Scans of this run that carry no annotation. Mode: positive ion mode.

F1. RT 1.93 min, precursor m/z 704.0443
peaks <- data.frame(moz = c(695.728, 670.070, 646.033, 645.019, 644.013, 643.939, 642.948, 635.052, 633.500, 602.024, 572.854, 570.932, 569.935, 547.934, 526.812, 490.926, 471.857, 387.036, 216.102, 177.026, 175.039, 134.999),
  rel = c(7, 7, 9, 45, 100, 10, 7, 10, 11, 7, 8, 15, 5, 6, 5, 5, 8, 9, 7, 8, 9, 8))

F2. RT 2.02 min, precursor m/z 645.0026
peaks <- data.frame(moz = c(645.008, 583.155, 573.785, 571.027, 567.879, 560.976, 496.422, 425.863, 422.937),
  rel = c(100, 27, 22, 19, 18, 19, 24, 33, 30))

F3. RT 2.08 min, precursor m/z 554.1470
peaks <- data.frame(moz = c(537.942, 536.128, 513.700, 511.076, 509.915, 483.747, 438.993, 428.845, 428.010, 406.855, 397.919, 361.100, 328.872, 316.078, 281.969, 215.054, 214.055, 212.026, 184.093, 167.094, 138.093, 136.073),
  rel = c(5, 7, 5, 5, 5, 5, 5, 6, 6, 6, 4, 4, 5, 9, 6, 7, 100, 5, 12, 13, 6, 7))

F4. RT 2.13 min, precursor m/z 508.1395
peaks <- data.frame(moz = c(508.139, 490.156, 420.991, 418.851, 404.929, 403.895, 402.090, 358.934, 324.978, 311.089, 270.982, 201.008, 200.054, 199.065, 198.058, 198.010, 184.054, 180.047, 168.101, 165.012, 152.106, 135.066),
  rel = c(14, 8, 7, 7, 7, 5, 6, 7, 6, 5, 6, 5, 6, 13, 100, 5, 5, 11, 13, 12, 11, 4))

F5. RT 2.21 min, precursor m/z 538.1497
peaks <- data.frame(moz = c(538.146, 520.138, 497.076, 495.163, 365.002, 351.077, 341.089, 299.061, 290.873, 264.970, 257.982, 200.176, 199.067, 198.059, 198.031, 195.022, 180.049, 168.102, 165.071, 151.137, 151.100, 135.003),
  rel = c(16, 9, 5, 8, 7, 6, 7, 7, 6, 7, 5, 6, 6, 100, 7, 8, 5, 16, 10, 7, 26, 6))

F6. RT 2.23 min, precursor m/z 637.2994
peaks <- data.frame(moz = c(637.296, 616.974, 562.008, 531.977, 519.610, 512.890, 448.762, 436.809, 435.219, 406.046, 376.970, 310.077, 260.133, 259.178, 258.186, 186.084),
  rel = c(100, 6, 5, 4, 4, 7, 5, 8, 5, 6, 6, 5, 8, 7, 26, 7))

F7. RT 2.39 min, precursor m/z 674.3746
peaks <- data.frame(moz = c(674.372, 662.865, 652.014, 634.927, 624.850, 609.843, 578.932, 565.567, 561.037, 516.807, 508.301, 506.855, 498.927, 494.947, 491.931, 475.816, 462.272, 457.953, 454.860, 375.990, 218.081, 129.101),
  rel = c(100, 11, 12, 12, 12, 10, 7, 14, 7, 13, 10, 7, 11, 6, 11, 11, 10, 9, 7, 10, 10, 19))

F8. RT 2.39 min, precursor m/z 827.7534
peaks <- data.frame(moz = c(827.760, 823.470, 813.267, 810.646, 787.930, 764.749, 703.190, 694.702, 668.331, 653.503, 648.774, 613.120, 601.771, 544.202, 473.249, 424.214, 376.167, 321.379, 217.080, 199.108, 166.084, 129.101),
  rel = c(100, 17, 17, 21, 19, 14, 15, 17, 19, 15, 17, 15, 21, 16, 14, 15, 14, 15, 21, 15, 14, 53))

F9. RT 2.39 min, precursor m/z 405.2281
peaks <- data.frame(moz = c(401.287, 394.705, 343.856, 340.136, 323.989, 289.218, 288.199, 273.144, 270.925, 251.153, 228.070, 224.906, 216.053, 201.132, 199.177, 196.103, 175.122, 155.116, 134.997, 130.062, 116.073, 86.096),
  rel = c(27, 18, 12, 11, 11, 10, 100, 11, 11, 12, 27, 10, 11, 12, 12, 11, 10, 10, 11, 20, 13, 24))

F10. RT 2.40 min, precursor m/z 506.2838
peaks <- data.frame(moz = c(506.281, 501.787, 489.324, 488.593, 488.323, 462.517, 459.238, 416.230, 385.953, 348.214, 330.878, 288.221, 288.130, 235.132, 216.128, 175.120, 175.071, 171.118, 159.094, 132.079, 130.065, 129.102),
  rel = c(100, 9, 8, 13, 17, 6, 10, 12, 8, 5, 7, 6, 6, 6, 9, 8, 6, 6, 12, 14, 13, 14))

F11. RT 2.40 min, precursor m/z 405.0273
peaks <- data.frame(moz = c(401.293, 354.198, 344.683, 301.159, 289.209, 288.204, 278.148, 201.151, 197.049, 175.118, 174.132, 159.085, 156.111, 147.079, 145.110, 132.075, 130.103, 129.103, 86.097),
  rel = c(37, 19, 17, 12, 34, 100, 12, 26, 18, 54, 23, 19, 18, 27, 14, 13, 16, 32, 53))

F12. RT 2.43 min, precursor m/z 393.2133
peaks <- data.frame(moz = c(393.214, 391.162, 390.855, 364.947, 362.123, 354.313, 350.121, 348.984, 348.409, 343.029, 324.986, 318.891, 315.102, 314.973, 274.894, 254.930, 243.936, 214.920, 195.096),
  rel = c(100, 5, 10, 5, 8, 4, 4, 4, 8, 5, 9, 6, 7, 8, 8, 5, 4, 7, 11))

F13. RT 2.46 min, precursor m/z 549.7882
peaks <- data.frame(moz = c(549.788, 538.029, 537.799, 526.040, 501.253, 460.235, 384.264, 324.145, 316.123, 296.152, 288.205, 271.174, 176.124, 175.119, 169.076, 165.078, 160.095, 159.093, 158.092, 138.066, 111.076, 110.071),
  rel = c(100, 2, 3, 2, 2, 2, 4, 11, 4, 15, 3, 5, 3, 9, 3, 7, 3, 6, 3, 2, 2, 14))

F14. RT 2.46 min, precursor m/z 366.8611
peaks <- data.frame(moz = c(361.194, 360.987, 360.877, 330.144, 325.146, 324.148, 306.117, 296.153, 289.205, 288.206, 288.111, 272.165, 271.177, 254.151, 201.125, 175.119, 173.131, 169.075, 158.095, 130.959, 110.072, 86.095),
  rel = c(21, 16, 16, 16, 23, 44, 20, 20, 19, 100, 19, 15, 22, 16, 25, 65, 25, 21, 15, 23, 75, 30))

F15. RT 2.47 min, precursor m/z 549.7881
peaks <- data.frame(moz = c(549.788, 488.251, 481.753, 481.260, 476.246, 453.195, 430.218, 428.193, 324.146, 323.684, 297.153, 296.152, 280.076, 271.181, 228.164, 166.144, 159.088, 158.093, 156.114, 111.072, 110.071, 86.095),
  rel = c(100, 2, 2, 2, 2, 3, 3, 3, 8, 3, 4, 8, 2, 2, 2, 2, 3, 3, 2, 5, 11, 3))

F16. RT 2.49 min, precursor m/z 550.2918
peaks <- data.frame(moz = c(550.287, 547.685, 543.215, 505.898, 480.969, 477.840, 472.738, 463.755, 451.090, 403.845, 384.261, 324.148, 296.961, 281.125, 271.178, 225.103, 195.086, 169.079, 168.078, 165.079, 159.089, 110.070),
  rel = c(51, 19, 15, 18, 20, 20, 19, 18, 18, 14, 15, 25, 14, 18, 15, 18, 14, 18, 14, 25, 33, 100))

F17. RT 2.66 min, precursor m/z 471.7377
peaks <- data.frame(moz = c(462.733, 454.198, 435.176, 426.193, 416.878, 406.201, 383.182, 333.233, 324.146, 306.130, 297.158, 296.149, 289.118, 271.109, 212.044, 165.080, 159.095, 133.104, 132.101, 125.077, 87.100, 86.096),
  rel = c(9, 9, 11, 8, 10, 12, 8, 11, 34, 16, 11, 25, 10, 9, 15, 10, 11, 10, 75, 8, 19, 100))

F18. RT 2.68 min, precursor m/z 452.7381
peaks <- data.frame(moz = c(452.742, 437.344, 435.327, 433.920, 417.324, 417.179, 398.931, 388.462, 375.987, 371.295, 361.191, 336.229, 326.283, 291.203, 263.136, 226.191, 217.135, 210.149, 209.167, 197.821, 100.108, 83.023),
  rel = c(32, 15, 100, 15, 15, 18, 16, 25, 18, 19, 25, 44, 67, 24, 18, 18, 17, 17, 17, 18, 20, 28))

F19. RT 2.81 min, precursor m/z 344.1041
peaks <- data.frame(moz = c(344.102, 334.128, 333.980, 305.951, 296.099, 296.052, 243.143, 239.121, 188.925, 180.047, 156.978, 151.096, 138.067, 136.079, 134.000),
  rel = c(100, 11, 14, 9, 9, 8, 16, 13, 8, 11, 6, 7, 7, 8, 11))

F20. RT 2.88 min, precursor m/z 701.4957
peaks <- data.frame(moz = c(701.490, 699.804, 689.253, 680.857, 663.382, 655.116, 644.010, 639.841, 639.178, 638.524, 613.212, 604.988, 604.047, 563.922, 561.146, 549.328, 500.987, 489.012, 479.072, 440.917, 346.085, 175.032),
  rel = c(100, 5, 5, 5, 5, 4, 43, 5, 5, 5, 4, 9, 5, 5, 5, 7, 7, 6, 5, 7, 6, 6))

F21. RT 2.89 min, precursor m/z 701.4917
peaks <- data.frame(moz = c(701.494, 658.014, 656.313, 646.025, 645.015, 644.015, 641.859, 636.605, 619.894, 602.902, 573.984, 550.797, 535.959, 526.167, 510.807, 495.825, 477.880, 427.845, 410.842, 322.896, 244.931, 120.990),
  rel = c(100, 3, 4, 4, 21, 75, 4, 4, 4, 7, 6, 5, 4, 4, 8, 4, 4, 6, 6, 4, 5, 6))

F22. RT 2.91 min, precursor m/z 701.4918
peaks <- data.frame(moz = c(701.495, 699.766, 699.278, 647.058, 644.011, 640.905, 612.808, 595.838, 576.956, 564.646, 556.916, 550.283, 522.132, 512.462, 508.994, 470.953, 454.732, 438.743, 406.806, 388.855, 132.989, 80.943),
  rel = c(39, 9, 7, 8, 100, 5, 4, 6, 5, 5, 6, 8, 6, 9, 9, 7, 6, 6, 5, 7, 8, 6))

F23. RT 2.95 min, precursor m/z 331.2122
peaks <- data.frame(moz = c(331.210, 329.196, 329.112, 313.220, 307.213, 301.117, 283.118, 268.137, 257.226, 253.154, 249.032, 241.094, 212.094, 197.070, 192.982, 192.173, 185.096, 182.066, 172.976, 162.990, 155.090, 147.117),
  rel = c(100, 9, 14, 6, 6, 10, 9, 9, 9, 6, 8, 12, 6, 11, 7, 10, 8, 11, 10, 7, 7, 8))

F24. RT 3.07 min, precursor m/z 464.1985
peaks <- data.frame(moz = c(462.212, 452.187, 402.125, 390.855, 364.959, 355.176, 354.976, 345.130, 344.044, 325.795, 325.225, 319.170, 290.956, 289.167, 288.158, 281.170, 224.966, 203.071, 175.075),
  rel = c(8, 12, 9, 11, 6, 10, 10, 6, 7, 5, 7, 8, 7, 19, 100, 7, 16, 29, 19))

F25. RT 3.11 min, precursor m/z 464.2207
peaks <- data.frame(moz = c(464.217, 453.945, 448.201, 447.246, 418.222, 393.700, 340.144, 331.150, 301.104, 298.129, 297.121, 288.166, 264.053, 261.083, 212.990, 204.070, 203.070, 201.113, 140.068, 137.060, 124.081, 113.058),
  rel = c(100, 5, 5, 9, 4, 6, 5, 6, 5, 5, 19, 6, 4, 6, 7, 6, 6, 7, 6, 7, 7, 7))

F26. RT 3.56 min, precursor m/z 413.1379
peaks <- data.frame(moz = c(413.137, 411.294, 411.252, 411.163, 391.982, 371.958, 355.075, 355.012, 344.180, 343.107, 331.209, 318.347, 318.222, 299.145, 269.036, 254.198, 246.977, 179.066, 142.937),
  rel = c(9, 8, 12, 8, 6, 13, 12, 10, 16, 7, 10, 5, 12, 20, 6, 11, 11, 7, 100))

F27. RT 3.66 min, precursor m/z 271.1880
peaks <- data.frame(moz = c(271.190, 264.965, 255.156, 253.179, 240.933, 228.739, 146.962, 121.104),
  rel = c(100, 4, 8, 4, 5, 5, 4, 6))

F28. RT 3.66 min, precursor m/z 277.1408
peaks <- data.frame(moz = c(277.139, 275.277, 274.753, 264.130, 259.134, 257.258, 199.028),
  rel = c(100, 43, 6, 11, 11, 8, 7))

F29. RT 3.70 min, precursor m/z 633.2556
peaks <- data.frame(moz = c(633.252, 631.236, 615.232, 569.262, 528.793, 480.173, 429.161, 429.040, 427.153, 422.196, 335.098, 333.147, 327.134, 322.091, 300.140, 299.139, 283.109, 282.117, 279.999, 278.938, 255.119, 224.941),
  rel = c(100, 5, 4, 3, 4, 6, 4, 3, 5, 3, 4, 5, 5, 4, 4, 28, 5, 4, 3, 3, 3, 3))

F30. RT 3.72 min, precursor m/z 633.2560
peaks <- data.frame(moz = c(633.260, 612.242, 587.001, 543.996, 515.224, 490.709, 457.333, 429.182, 427.149, 424.405, 398.211, 372.903, 365.083, 340.852, 330.032, 316.137, 299.139, 277.102, 275.174, 237.068, 226.971, 133.087),
  rel = c(100, 12, 11, 11, 11, 12, 11, 11, 12, 15, 12, 14, 15, 11, 11, 12, 66, 16, 12, 12, 11, 15))

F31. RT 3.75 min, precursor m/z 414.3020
peaks <- data.frame(moz = c(414.308, 389.713, 384.006, 348.944, 339.270, 333.194, 310.872, 288.032, 274.895, 265.167, 252.160, 251.175, 251.147, 232.941, 230.200, 229.157, 215.182, 212.122, 196.104, 177.140, 175.147, 173.097),
  rel = c(100, 10, 11, 9, 32, 9, 9, 8, 8, 11, 10, 10, 9, 13, 10, 9, 31, 19, 10, 15, 31, 10))

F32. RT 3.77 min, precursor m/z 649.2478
peaks <- data.frame(moz = c(649.253, 647.239, 646.383, 604.983, 601.230, 584.899, 568.224, 528.976, 492.838, 480.688, 468.964, 465.948, 425.940, 342.129, 338.778, 299.140, 284.124, 282.141, 255.111, 214.090, 196.060, 134.011),
  rel = c(70, 15, 11, 11, 12, 10, 14, 12, 12, 10, 11, 11, 11, 12, 10, 100, 10, 12, 11, 10, 11, 11))

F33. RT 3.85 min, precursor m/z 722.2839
peaks <- data.frame(moz = c(720.514, 705.285, 704.910, 704.414, 704.285, 608.315, 559.267, 549.403, 548.610, 471.075, 437.141, 419.143, 418.206, 418.142, 406.138, 357.141, 300.144, 299.138, 288.146, 287.141, 273.127, 173.134),
  rel = c(10, 22, 7, 8, 15, 9, 7, 8, 7, 7, 7, 13, 6, 57, 25, 6, 14, 100, 8, 13, 7, 7))

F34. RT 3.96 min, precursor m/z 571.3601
peaks <- data.frame(moz = c(571.359, 544.698, 524.289, 520.049, 504.675, 485.288, 473.307, 456.958, 439.928, 401.707, 323.058, 264.857, 256.177, 249.142, 242.025, 199.141, 154.944, 103.074, 103.033, 101.059, 90.063, 89.059),
  rel = c(100, 9, 9, 11, 12, 12, 9, 12, 9, 9, 11, 9, 9, 8, 10, 14, 9, 18, 10, 9, 10, 17))

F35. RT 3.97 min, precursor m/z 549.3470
peaks <- data.frame(moz = c(549.344, 545.434, 541.395, 531.308, 530.198, 529.205, 515.236, 488.511, 470.879, 446.979, 386.166, 371.876, 366.098, 358.813, 325.145, 274.132, 263.162, 257.086, 217.057, 205.145, 172.071, 80.946),
  rel = c(100, 13, 9, 11, 29, 11, 8, 8, 12, 11, 9, 12, 10, 8, 9, 10, 8, 10, 8, 9, 7, 11))

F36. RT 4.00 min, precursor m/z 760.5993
peaks <- data.frame(moz = c(760.589, 757.634, 725.122, 685.922, 680.045, 669.679, 660.226, 630.125, 621.604, 573.875, 563.778, 474.226, 463.177, 426.262, 397.323, 316.947, 265.166, 231.024, 187.132, 184.072, 146.983, 141.099),
  rel = c(32, 6, 9, 7, 9, 5, 7, 8, 6, 6, 8, 7, 6, 6, 5, 5, 6, 5, 6, 100, 6, 5))

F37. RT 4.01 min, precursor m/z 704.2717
peaks <- data.frame(moz = c(673.768, 651.544, 645.007, 644.013, 609.239, 571.712, 559.246, 527.312, 502.185, 492.558, 476.664, 475.518, 457.337, 422.844, 420.153, 419.146, 406.139, 390.860, 371.733, 300.135, 299.144, 83.020),
  rel = c(9, 9, 14, 100, 10, 7, 8, 7, 6, 9, 7, 11, 9, 8, 8, 13, 8, 8, 8, 7, 28, 9))

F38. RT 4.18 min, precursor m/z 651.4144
peaks <- data.frame(moz = c(631.245, 622.848, 622.054, 609.562, 595.033, 586.401, 580.948, 539.253, 529.701, 522.427, 443.354, 380.758, 338.228, 337.097, 329.354, 299.141, 293.322, 198.072, 191.128, 147.115, 133.085, 129.093),
  rel = c(44, 56, 56, 40, 46, 74, 75, 40, 47, 40, 70, 53, 46, 44, 67, 56, 81, 61, 44, 63, 100, 42))

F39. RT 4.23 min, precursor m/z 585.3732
peaks <- data.frame(moz = c(585.374, 583.256, 565.256, 552.385, 531.122, 509.190, 507.813, 493.823, 451.999, 444.793, 442.659, 365.241, 347.821, 299.140, 298.125, 297.124, 293.094, 287.140, 280.991, 197.058, 177.117, 104.076),
  rel = c(55, 100, 15, 11, 9, 10, 11, 10, 11, 9, 17, 11, 9, 87, 20, 20, 14, 10, 10, 10, 9, 10))

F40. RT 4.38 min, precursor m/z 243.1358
peaks <- data.frame(moz = c(243.139, 238.882, 236.880, 233.896, 211.936, 180.949, 179.977, 178.989, 115.962),
  rel = c(100, 16, 8, 7, 8, 6, 7, 11, 11))

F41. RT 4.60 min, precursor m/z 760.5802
peaks <- data.frame(moz = c(760.585, 758.576, 757.622, 186.078, 185.078, 184.074, 125.003),
  rel = c(58, 2, 1, 2, 2, 100, 2))

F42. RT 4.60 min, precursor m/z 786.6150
peaks <- data.frame(moz = c(784.582, 783.673, 783.568, 782.988, 782.582, 782.494, 766.050, 766.013, 724.489, 723.510, 653.498, 600.506, 528.983, 523.178, 521.301, 388.061, 306.263, 267.047, 257.002, 205.023, 185.074, 184.073),
  rel = c(10, 5, 17, 8, 8, 10, 6, 7, 10, 6, 4, 6, 5, 5, 4, 5, 5, 6, 5, 6, 9, 100))

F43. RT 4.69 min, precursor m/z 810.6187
peaks <- data.frame(moz = c(808.595, 764.974, 756.448, 728.486, 680.559, 674.605, 637.179, 619.117, 606.602, 605.585, 600.898, 471.273, 460.854, 421.232, 337.238, 276.138, 237.158, 211.063, 185.077, 184.073, 174.157, 159.139),
  rel = c(5, 3, 5, 2, 3, 2, 4, 3, 3, 3, 3, 2, 3, 3, 3, 3, 3, 3, 8, 100, 2, 3))

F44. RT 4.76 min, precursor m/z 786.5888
peaks <- data.frame(moz = c(784.580, 783.801, 783.572, 782.564, 782.490, 744.076, 725.505, 724.506, 717.779, 601.507, 600.498, 578.583, 577.508, 502.333, 423.249, 371.178, 366.340, 304.091, 286.720, 184.146, 184.073, 146.978),
  rel = c(9, 2, 5, 5, 3, 2, 2, 3, 2, 2, 8, 2, 2, 2, 2, 2, 3, 2, 2, 2, 100, 3))

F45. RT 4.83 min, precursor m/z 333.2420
peaks <- data.frame(moz = c(333.242, 331.349, 331.277, 330.395, 313.169, 308.897, 280.908, 270.872, 241.274, 240.267, 225.062, 118.067),
  rel = c(100, 7, 5, 5, 13, 14, 7, 13, 14, 29, 10, 11))

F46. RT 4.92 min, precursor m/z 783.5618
peaks <- data.frame(moz = c(783.571, 781.492, 780.965, 780.504, 740.865, 724.497, 723.486, 720.571, 719.651, 600.507, 599.494, 578.516, 578.481, 577.518, 489.872, 447.291, 221.014, 185.077, 184.073, 171.118, 146.977, 86.096),
  rel = c(8, 2, 2, 2, 2, 3, 3, 1, 1, 3, 3, 2, 1, 4, 2, 2, 1, 3, 100, 2, 2, 1))

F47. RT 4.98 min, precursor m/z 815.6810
peaks <- data.frame(moz = c(813.677, 813.603, 812.608, 812.010, 811.972, 811.601, 795.489, 676.804, 635.961, 577.532, 567.160, 551.132, 515.279, 353.227, 316.139, 268.858, 190.900, 186.231, 185.073, 184.074, 115.962, 86.095),
  rel = c(6, 2, 11, 2, 2, 12, 2, 2, 2, 4, 3, 2, 2, 2, 2, 2, 2, 2, 8, 100, 2, 2))

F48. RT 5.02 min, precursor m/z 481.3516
peaks <- data.frame(moz = c(481.350, 479.377, 479.333, 478.370, 467.362, 460.352, 437.720, 426.913, 424.345, 418.784, 409.668, 392.765, 382.360, 339.254, 317.258, 315.277, 315.018, 307.263, 296.174, 258.063, 255.148, 226.044),
  rel = c(100, 29, 9, 8, 15, 12, 9, 9, 9, 9, 10, 11, 9, 21, 8, 16, 10, 9, 15, 9, 9, 11))

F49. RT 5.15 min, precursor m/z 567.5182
peaks <- data.frame(moz = c(567.516, 550.520, 549.496, 543.316, 532.438, 531.437, 523.288, 507.274, 478.982, 475.951, 465.301, 373.214, 315.240, 314.098, 310.306, 294.058, 282.279, 277.922, 251.988, 184.075, 156.981, 127.151),
  rel = c(100, 11, 13, 15, 14, 13, 31, 11, 11, 11, 10, 14, 16, 11, 15, 11, 25, 10, 14, 11, 11, 13))

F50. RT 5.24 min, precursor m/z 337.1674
peaks <- data.frame(moz = c(337.169, 335.155, 321.319, 254.073, 241.082, 225.038, 217.016, 213.039, 213.002, 212.040, 205.016, 203.024, 193.031, 190.999, 189.010, 185.010, 181.056, 174.988, 170.805, 156.019, 155.015, 153.024),
  rel = c(100, 14, 9, 8, 14, 10, 11, 11, 16, 8, 7, 18, 7, 23, 13, 16, 8, 11, 8, 10, 7, 16))

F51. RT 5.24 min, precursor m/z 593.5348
peaks <- data.frame(moz = c(593.534, 590.441, 577.529, 576.515, 575.524, 546.692, 514.957, 457.239, 448.353, 361.266, 353.270, 337.170, 331.300, 325.877, 325.104, 285.192, 265.103, 263.236, 245.229, 227.187, 178.105, 80.951),
  rel = c(100, 8, 6, 7, 20, 6, 5, 6, 6, 8, 12, 9, 8, 5, 6, 6, 6, 8, 7, 6, 5, 5))

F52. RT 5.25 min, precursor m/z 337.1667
peaks <- data.frame(moz = c(337.167, 335.149, 265.072, 253.068, 239.059, 238.047, 226.050, 225.042, 213.037, 203.019, 202.996, 199.022, 199.000, 193.057, 191.000, 190.006, 189.007, 186.983, 185.011, 177.012, 171.031, 170.997),
  rel = c(100, 28, 7, 8, 22, 8, 9, 31, 10, 7, 8, 13, 15, 13, 14, 10, 23, 7, 21, 8, 10, 15))

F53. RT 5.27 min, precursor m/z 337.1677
peaks <- data.frame(moz = c(337.166, 335.155, 265.071, 227.033, 225.042, 213.037, 205.016, 203.019, 199.029, 189.000, 187.004, 186.980, 185.009, 183.032, 182.998, 179.032, 174.989, 169.014, 167.035, 165.022, 156.977, 142.998),
  rel = c(100, 24, 10, 11, 23, 16, 10, 13, 16, 16, 17, 10, 51, 12, 11, 10, 21, 21, 18, 10, 19, 15))

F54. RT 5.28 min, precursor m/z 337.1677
peaks <- data.frame(moz = c(337.170, 335.215, 265.070, 239.058, 237.108, 226.913, 225.041, 213.041, 211.023, 209.012, 207.047, 199.043, 199.021, 195.073, 189.006, 186.989, 185.045, 182.994, 181.050, 170.998, 167.033, 151.147),
  rel = c(100, 13, 16, 17, 12, 14, 29, 19, 26, 18, 20, 13, 19, 16, 20, 17, 13, 25, 12, 33, 19, 14))

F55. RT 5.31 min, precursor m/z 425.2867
peaks <- data.frame(moz = c(425.287, 423.237, 407.369, 387.324, 358.160, 353.797, 351.263, 351.171, 343.182, 335.151, 297.217, 259.105, 241.106, 235.192, 233.039, 215.029, 184.072, 183.052, 182.033, 181.127, 179.068, 171.021),
  rel = c(100, 6, 5, 11, 4, 4, 4, 5, 4, 5, 4, 5, 3, 4, 4, 5, 4, 5, 3, 3, 4, 7))

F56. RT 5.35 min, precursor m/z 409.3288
peaks <- data.frame(moz = c(409.331, 380.235, 359.187, 357.235, 357.200, 355.240, 345.184, 339.175, 335.183, 245.044, 225.090, 214.042, 213.045, 209.931, 209.077, 205.015, 199.166, 199.028, 196.097, 184.072, 98.986, 86.100),
  rel = c(100, 6, 10, 6, 6, 6, 7, 6, 7, 7, 6, 6, 6, 7, 8, 8, 7, 9, 11, 18, 6, 6))

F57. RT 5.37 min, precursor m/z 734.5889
peaks <- data.frame(moz = c(732.607, 732.447, 731.612, 697.277, 667.467, 576.209, 554.482, 533.609, 506.346, 449.357, 447.373, 407.262, 378.301, 294.981, 265.102, 187.075, 186.077, 185.068, 184.891, 184.074, 125.001, 117.086),
  rel = c(3, 3, 9, 2, 2, 4, 3, 2, 3, 4, 3, 2, 3, 2, 2, 2, 2, 5, 2, 100, 2, 2))

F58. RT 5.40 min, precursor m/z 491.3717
peaks <- data.frame(moz = c(491.373, 489.360, 489.316, 487.157, 473.361, 462.331, 460.258, 456.307, 453.482, 439.973, 439.359, 391.961, 358.275, 307.114, 305.246, 301.208, 287.248, 213.965, 187.153, 151.157, 151.036, 86.094),
  rel = c(100, 15, 7, 9, 10, 7, 10, 5, 7, 7, 7, 9, 9, 13, 7, 7, 7, 5, 8, 9, 11, 9))

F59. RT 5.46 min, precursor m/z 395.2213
peaks <- data.frame(moz = c(379.311, 372.203, 369.199, 367.200, 351.189, 349.189, 334.196, 332.182, 331.179, 315.164, 313.166, 311.137, 227.058, 209.083, 203.022, 191.019, 189.002, 179.003, 173.010, 170.998, 155.051, 132.107),
  rel = c(18, 66, 54, 100, 26, 75, 17, 26, 97, 28, 70, 17, 18, 17, 28, 23, 31, 18, 28, 18, 17, 20))

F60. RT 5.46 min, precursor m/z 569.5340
peaks <- data.frame(moz = c(569.533, 567.583, 567.424, 566.449, 552.523, 551.519, 529.316, 527.374, 527.321, 525.319, 514.396, 423.293, 352.718, 340.174, 318.277, 311.309, 257.165, 233.201, 184.888, 179.143, 168.015, 159.037),
  rel = c(100, 5, 7, 5, 11, 17, 7, 7, 5, 7, 7, 7, 5, 6, 5, 7, 5, 5, 5, 5, 6, 5))

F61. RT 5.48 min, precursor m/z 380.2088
peaks <- data.frame(moz = c(359.188, 358.202, 357.196, 341.180, 340.194, 339.183, 337.159, 227.052, 217.030, 213.020, 209.081, 203.021, 199.027, 197.064, 195.071, 189.010, 187.016, 186.010, 185.012, 184.984, 174.989, 157.015),
  rel = c(28, 12, 100, 24, 12, 49, 13, 13, 13, 12, 11, 29, 15, 14, 19, 17, 11, 17, 25, 18, 13, 14))

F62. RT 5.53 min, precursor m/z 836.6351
peaks <- data.frame(moz = c(834.623, 834.521, 833.650, 833.584, 832.582, 789.147, 784.566, 774.516, 766.146, 756.452, 753.517, 649.516, 635.353, 632.469, 575.516, 499.227, 431.864, 391.284, 355.286, 322.912, 185.071, 184.073),
  rel = c(8, 3, 4, 7, 12, 3, 3, 4, 3, 3, 3, 5, 3, 3, 4, 3, 3, 3, 3, 3, 10, 100))

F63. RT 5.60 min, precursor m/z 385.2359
peaks <- data.frame(moz = c(385.240, 383.305, 383.208, 382.297, 361.348, 361.175, 360.339, 345.226, 338.346, 325.308, 322.326, 321.311, 287.126, 257.154, 251.927, 223.029, 197.081, 184.079, 181.195, 117.099, 95.082, 82.944),
  rel = c(100, 15, 10, 8, 5, 5, 5, 6, 7, 6, 6, 9, 10, 7, 5, 8, 7, 7, 7, 8, 8, 6))

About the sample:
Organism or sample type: Homo sapiens
MS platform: maXis
Preparation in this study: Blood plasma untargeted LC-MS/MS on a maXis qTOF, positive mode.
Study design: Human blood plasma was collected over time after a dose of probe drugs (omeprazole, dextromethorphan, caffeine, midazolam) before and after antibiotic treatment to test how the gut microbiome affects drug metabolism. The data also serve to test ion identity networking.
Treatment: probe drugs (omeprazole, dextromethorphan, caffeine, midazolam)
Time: 300 min after dosing
Method: LC-MS/MS positive mode maXis
Material: blood plasma
Clinical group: after antibiotics
Dataset: INN - Drug Metabolism Blood
